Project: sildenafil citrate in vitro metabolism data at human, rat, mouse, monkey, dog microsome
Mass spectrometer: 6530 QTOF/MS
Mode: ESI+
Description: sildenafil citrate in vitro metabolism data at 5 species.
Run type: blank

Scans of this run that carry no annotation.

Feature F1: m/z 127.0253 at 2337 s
105.031	98
103.012	17
102.046	100
101.962	59
100.954	28

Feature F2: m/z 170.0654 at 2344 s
153.984	9
143.104	10
141.099	9
120.956	38
108.962	20
103.969	32
102.942	100
101.129	14
101.027	25

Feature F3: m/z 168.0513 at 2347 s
160.931	39
126.954	60
124.971	33
122.958	81
118.858	22
115.137	21
106.006	100
105.076	72
105.001	21
104.951	94
101.951	59

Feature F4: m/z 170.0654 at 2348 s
162.908	50
146.895	11
135.872	12
122.933	24
118.131	8
102.954	100
100.960	33

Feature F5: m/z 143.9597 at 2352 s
120.662	10
103.234	11
103.041	9
100.955	100

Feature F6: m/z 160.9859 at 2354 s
133.063	66
130.063	37
123.142	12
103.016	10
100.953	100

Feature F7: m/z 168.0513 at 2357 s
124.957	100
123.100	8
103.931	9
102.931	21
100.953	20

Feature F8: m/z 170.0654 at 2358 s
141.822	8
133.915	52
103.011	6
102.953	100
100.955	28
100.030	7

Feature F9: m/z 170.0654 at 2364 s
151.805	68
128.062	73
125.933	90
124.922	76
122.965	54
122.870	18
102.961	88
101.935	100

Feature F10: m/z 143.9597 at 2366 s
128.965	100
120.204	13
118.528	15
102.959	45
100.958	30

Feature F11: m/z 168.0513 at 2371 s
162.060	7
147.909	11
137.901	70
128.058	21
119.042	15
102.953	100
102.021	10

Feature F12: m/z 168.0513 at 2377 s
130.959	28
125.085	14
116.880	28
115.865	16
106.993	17
103.963	100
101.956	54
100.956	38

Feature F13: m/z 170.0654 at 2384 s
163.009	20
144.175	23
127.074	21
115.963	100
101.870	18

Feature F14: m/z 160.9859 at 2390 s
117.117	13
114.864	9
105.037	23
104.125	11
104.007	78
100.957	100

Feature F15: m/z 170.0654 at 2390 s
164.811	3
163.174	6
163.022	100
125.123	4
106.138	6
102.998	3
102.954	10

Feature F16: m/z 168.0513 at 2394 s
153.000	13
143.166	15
136.901	25
134.852	11
133.950	15
114.012	100
112.038	15
105.963	25
101.971	25
100.948	28

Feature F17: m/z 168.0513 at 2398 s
149.033	23
141.056	100
140.108	15
132.144	12
130.070	17
124.961	21
117.032	70
104.950	36
104.054	20
102.957	37

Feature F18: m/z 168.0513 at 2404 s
144.113	12
144.074	60
136.913	24
135.032	12
134.905	49
130.021	31
124.979	10
102.955	69
102.017	100

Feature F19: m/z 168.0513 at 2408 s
152.931	14
106.969	33
102.959	34
100.960	100

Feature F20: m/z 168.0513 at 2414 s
144.113	11
138.124	12
134.938	10
134.912	14
131.130	11
130.059	10
125.092	10
105.032	29
102.952	74
101.025	100

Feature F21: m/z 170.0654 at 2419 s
164.926	11
153.816	10
145.153	9
137.119	15
130.980	11
120.945	29
112.136	9
110.925	46
105.026	100
102.937	65
100.009	85

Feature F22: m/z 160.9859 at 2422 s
149.909	3
148.110	14
142.168	3
104.923	17
102.935	16
102.089	5
101.953	13
101.075	4
100.956	100

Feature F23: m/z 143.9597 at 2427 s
129.841	3
124.962	4
115.084	3
115.052	20
102.049	20
101.081	3
100.958	100

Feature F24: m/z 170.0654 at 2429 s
167.097	8
152.174	13
120.839	10
116.134	8
114.016	8
102.954	34
101.956	100
100.955	48

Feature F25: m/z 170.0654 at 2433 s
160.164	9
133.090	9
112.074	100
104.045	43
102.952	68

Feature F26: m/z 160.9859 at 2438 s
131.944	5
126.961	18
104.998	7
102.934	7
101.962	25
100.956	100

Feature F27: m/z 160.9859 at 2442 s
150.898	20
145.860	15
115.057	46
101.021	16
100.959	100
100.032	13

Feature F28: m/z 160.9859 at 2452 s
119.052	80
117.079	9
112.153	9
106.132	9
103.041	20
103.011	24
102.939	65
100.959	100
100.093	9
100.065	12

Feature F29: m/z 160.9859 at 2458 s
147.973	11
127.129	18
124.960	57
116.036	9
106.019	10
103.948	38
102.930	28
101.962	20
100.957	100

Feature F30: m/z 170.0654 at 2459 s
158.095	9
156.147	10
152.951	9
142.154	10
134.939	9
120.954	10
102.978	45
102.944	45
101.967	17
100.954	100

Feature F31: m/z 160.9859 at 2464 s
130.067	16
106.091	11
106.065	36
105.936	12
105.032	16
103.047	19
103.007	26
102.953	39
101.959	18
101.043	36
100.959	100

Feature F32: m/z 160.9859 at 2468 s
146.050	11
122.103	21
121.076	24
102.954	15
101.013	10
100.961	100

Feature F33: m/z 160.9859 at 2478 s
123.964	59
115.936	16
104.956	9
103.054	16
102.926	18
100.956	100

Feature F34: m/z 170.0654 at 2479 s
147.139	6
105.118	9
105.068	100
104.948	15
100.962	14

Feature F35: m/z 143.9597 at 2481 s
132.548	10
131.818	8
115.457	7
112.264	14
110.121	7
104.050	41
101.255	22
100.957	100

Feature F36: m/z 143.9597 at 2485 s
134.914	4
126.968	15
125.983	8
106.931	8
104.952	15
101.956	25
100.954	100

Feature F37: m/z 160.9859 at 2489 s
145.079	51
126.957	31
117.058	47
109.107	13
102.932	56
100.956	100

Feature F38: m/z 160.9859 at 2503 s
151.969	14
130.064	16
117.056	68
111.065	11
107.074	19
103.053	77
103.022	45
102.954	33
101.960	15
101.075	12
100.961	100

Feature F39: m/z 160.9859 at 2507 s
135.014	7
133.028	35
124.963	8
104.959	10
102.935	37
101.958	43
100.957	100

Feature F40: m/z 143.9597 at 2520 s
130.810	6
127.555	10
112.311	8
106.130	5
101.622	5
100.953	100

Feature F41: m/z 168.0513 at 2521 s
133.877	17
126.086	11
112.989	100
104.956	63
102.045	26
100.944	46

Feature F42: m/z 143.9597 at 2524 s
139.986	5
110.139	4
107.142	4
105.927	16
102.961	10
101.078	6
100.957	100

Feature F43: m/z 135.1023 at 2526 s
121.089	49
113.876	5
106.066	30
104.955	100
103.901	5
102.953	14

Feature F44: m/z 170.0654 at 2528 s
133.112	10
130.060	48
118.840	13
116.122	10
115.054	100
105.079	9
105.032	62
100.955	63

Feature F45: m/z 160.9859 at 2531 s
129.157	13
125.911	7
123.935	5
121.087	9
120.088	16
103.052	8
101.011	19
100.956	100

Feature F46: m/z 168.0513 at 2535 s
153.777	12
140.617	15
130.481	12
125.251	13
109.370	12
107.563	13
101.085	12
100.955	100

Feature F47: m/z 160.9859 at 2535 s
159.042	5
146.008	5
106.075	19
102.041	19
101.081	6
100.958	100

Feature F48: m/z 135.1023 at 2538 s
121.117	6
121.086	6
120.079	7
106.064	15
105.077	5
104.953	100
101.960	39

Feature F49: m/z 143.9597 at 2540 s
126.214	19
124.497	12
121.040	8
101.376	10
100.959	100

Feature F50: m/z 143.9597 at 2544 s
131.524	5
123.566	4
119.352	4
108.838	4
106.691	4
103.941	14
100.956	100

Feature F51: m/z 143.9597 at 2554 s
129.405	4
124.964	12
119.226	7
110.858	4
104.740	7
100.957	100

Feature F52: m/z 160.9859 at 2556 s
154.179	16
134.973	10
130.072	46
104.958	13
103.048	10
102.936	32
100.996	21
100.960	100

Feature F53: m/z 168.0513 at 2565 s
158.041	13
154.997	14
138.049	100
121.905	12
101.110	13
100.960	25

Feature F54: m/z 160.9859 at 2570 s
158.180	7
135.035	5
124.963	10
118.025	24
115.054	53
110.992	5
102.933	19
101.961	51
101.017	6
100.957	100

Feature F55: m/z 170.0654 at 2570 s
140.935	9
139.862	8
128.064	52
127.949	100
120.967	21
110.960	50
104.955	37
100.065	13

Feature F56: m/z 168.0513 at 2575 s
144.086	13
142.017	12
141.984	13
100.952	100

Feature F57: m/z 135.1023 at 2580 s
106.060	36
104.951	54
103.952	6
103.050	36
101.075	6
101.007	21
100.954	100
